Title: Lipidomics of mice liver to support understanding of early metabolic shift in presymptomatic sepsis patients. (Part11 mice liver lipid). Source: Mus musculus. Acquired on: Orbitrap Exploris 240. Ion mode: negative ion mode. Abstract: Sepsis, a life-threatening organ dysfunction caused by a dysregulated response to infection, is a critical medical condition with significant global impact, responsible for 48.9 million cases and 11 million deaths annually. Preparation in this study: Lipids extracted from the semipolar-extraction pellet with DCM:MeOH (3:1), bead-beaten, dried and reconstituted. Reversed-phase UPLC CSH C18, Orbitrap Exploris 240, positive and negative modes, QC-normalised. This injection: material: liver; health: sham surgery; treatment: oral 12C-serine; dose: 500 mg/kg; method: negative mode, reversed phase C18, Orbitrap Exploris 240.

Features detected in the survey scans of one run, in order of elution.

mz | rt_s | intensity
655.068 | 541 | 9.0e4
907.207 | 542 | 6.9e5
908.208 | 542 | 6.4e5
1076.537 | 542 | 6.3e5
868.562 | 542 | 6.0e5
1014.565 | 542 | 5.5e5
1021.199 | 542 | 4.3e5
930.554 | 542 | 3.8e5
936.550 | 542 | 2.7e5
1144.525 | 542 | 2.4e5
953.122 | 542 | 2.2e5
978.171 | 542 | 1.8e5
1030.538 | 542 | 1.6e5
313.078 | 542 | 1.6e5
203.087 | 542 | 1.6e5
1082.555 | 542 | 1.6e5
938.551 | 542 | 1.3e5
889.196 | 542 | 1.3e5
461.116 | 542 | 1.3e5
667.140 | 542 | 1.3e5
1040.568 | 542 | 1.2e5
890.198 | 542 | 1.2e5
1014.505 | 542 | 1.0e5
1072.168 | 542 | 9.5e4
863.163 | 542 | 8.9e4
1274.482 | 542 | 8.9e4
1026.161 | 543 | 5.0e5
945.183 | 543 | 3.8e5
943.184 | 543 | 3.4e5
962.553 | 543 | 2.1e5
754.530 | 543 | 2.1e5
992.571 | 543 | 2.0e5
970.203 | 543 | 1.6e5
951.232 | 543 | 1.3e5
1092.510 | 543 | 1.1e5
1060.559 | 543 | 9.7e4
728.524 | 543 | 9.2e4
955.120 | 543 | 2.0e5
882.480 | 543 | 9.3e4
820.511 | 544 | 1.4e5
1073.166 | 544 | 1.0e5
1007.123 | 545 | 1.2e5
790.539 | 545 | 3.3e5
954.122 | 545 | 2.0e5
801.127 | 545 | 9.6e4
1071.168 | 546 | 9.9e4
904.606 | 547 | 5.4e5
830.523 | 547 | 1.2e5
908.517 | 548 | 3.6e5
834.526 | 548 | 1.3e5
768.536 | 549 | 2.5e5
914.535 | 549 | 2.0e5
1044.493 | 549 | 1.1e5
846.547 | 549 | 6.4e5
976.505 | 549 | 2.1e5
816.516 | 549 | 9.8e4
263.889 | 549 | 9.4e4
838.559 | 550 | 1.2e5
274.960 | 550 | 9.5e4
378.918 | 553 | 1.3e5
257.819 | 555 | 1.2e5
255.822 | 557 | 1.2e5
492.109 | 557 | 9.5e4
341.049 | 558 | 4.6e5
204.974 | 559 | 2.3e5
854.591 | 561 | 6.1e5
791.542 | 561 | 1.2e5
465.247 | 562 | 1.1e5
698.512 | 564 | 1.5e5
877.215 | 564 | 9.1e4
930.520 | 565 | 1.8e5
987.546 | 565 | 1.1e5
863.536 | 565 | 2.2e5
956.523 | 565 | 2.1e5
804.497 | 565 | 1.8e5
318.023 | 565 | 1.0e5
1003.524 | 566 | 4.8e5
919.558 | 566 | 1.9e5
1133.483 | 566 | 1.5e5
1008.474 | 566 | 1.3e5
1020.501 | 566 | 1.0e5
1085.128 | 567 | 6.1e5
856.538 | 567 | 5.8e5
821.565 | 567 | 4.2e5
924.509 | 567 | 3.3e5
992.494 | 567 | 2.3e5
797.549 | 567 | 1.7e5
940.490 | 567 | 1.4e5
745.117 | 567 | 1.2e5
952.509 | 567 | 1.2e5
994.493 | 567 | 1.1e5
950.508 | 567 | 1.1e5
565.281 | 567 | 1.0e5
825.473 | 567 | 9.7e4
1024.510 | 567 | 9.6e4
1009.547 | 567 | 1.9e5
864.534 | 567 | 1.8e5
1060.482 | 567 | 1.5e5
313.078 | 567 | 1.3e5
1034.538 | 567 | 1.1e5
1063.488 | 567 | 1.0e5
947.508 | 567 | 9.3e4
918.555 | 568 | 3.2e5
728.523 | 568 | 2.8e5
1132.479 | 568 | 2.2e5
1138.498 | 568 | 1.6e5
875.571 | 568 | 1.3e5
1086.482 | 568 | 1.2e5
931.525 | 568 | 1.1e5
920.558 | 568 | 1.0e5
823.153 | 568 | 9.9e4
888.537 | 569 | 3.8e5
857.541 | 569 | 2.9e5
822.569 | 569 | 2.1e5
992.165 | 569 | 2.1e5
966.550 | 569 | 2.0e5
925.513 | 569 | 1.7e5
808.588 | 569 | 1.7e5
1018.495 | 569 | 1.6e5
993.498 | 569 | 1.6e5
995.500 | 569 | 1.4e5
746.119 | 569 | 9.1e4
1070.508 | 569 | 4.6e5
936.539 | 569 | 3.2e5
1064.491 | 569 | 2.9e5
876.145 | 569 | 2.3e5
842.591 | 569 | 2.3e5
655.068 | 569 | 1.5e5
951.520 | 569 | 1.0e5
203.082 | 569 | 9.2e4
1009.479 | 569 | 8.9e4
862.534 | 570 | 4.3e5
933.215 | 570 | 2.5e5
863.163 | 570 | 1.6e5
946.505 | 570 | 1.3e5
889.251 | 570 | 1.1e5
744.554 | 570 | 1.1e5
1139.501 | 570 | 1.0e5
1024.199 | 570 | 3.5e5
864.164 | 570 | 1.9e5
1200.468 | 570 | 1.6e5
921.150 | 571 | 4.8e5
877.144 | 571 | 2.3e5
890.197 | 571 | 2.2e5
889.197 | 571 | 2.2e5
924.150 | 571 | 1.9e5
1011.194 | 571 | 1.6e5
980.134 | 572 | 6.0e5
1006.125 | 572 | 4.6e5
990.167 | 572 | 4.5e5
970.108 | 572 | 4.2e5
875.144 | 572 | 2.7e5
998.094 | 572 | 2.1e5
996.095 | 572 | 1.9e5
993.166 | 572 | 1.3e5
963.119 | 572 | 9.0e4
943.184 | 573 | 6.0e5
977.171 | 573 | 3.7e5
978.172 | 573 | 3.7e5
923.150 | 573 | 3.0e5
1037.119 | 573 | 1.2e5
878.144 | 573 | 1.1e5
975.264 | 573 | 9.0e4
970.202 | 574 | 2.3e5
913.581 | 574 | 1.3e5
1095.220 | 574 | 9.6e4
205.840 | 574 | 9.2e4
750.544 | 574 | 8.9e4
211.949 | 574 | 1.0e5
221.843 | 576 | 1.8e5
661.369 | 576 | 1.4e5
891.179 | 577 | 1.1e5
599.500 | 578 | 7.0e5
595.100 | 578 | 2.1e5
801.126 | 578 | 2.0e5
982.226 | 578 | 1.7e5
981.225 | 578 | 1.7e5
1121.527 | 578 | 1.6e5
536.504 | 578 | 1.5e5
597.099 | 578 | 9.3e4
652.473 | 578 | 5.2e5
766.539 | 578 | 3.0e5
596.101 | 578 | 1.5e5
976.521 | 578 | 1.0e5
788.545 | 578 | 9.4e4
974.523 | 579 | 2.4e5
1042.511 | 579 | 1.5e5
1115.510 | 579 | 1.3e5
1007.546 | 579 | 1.0e5
1052.536 | 580 | 6.8e5
990.566 | 580 | 6.8e5
1025.160 | 580 | 3.4e5
681.427 | 580 | 2.9e5
595.487 | 580 | 1.1e5
1183.497 | 580 | 9.3e4
696.486 | 580 | 9.2e4
1084.554 | 580 | 9.0e4
671.398 | 580 | 2.5e5
203.087 | 580 | 2.4e5
1045.518 | 580 | 1.3e5
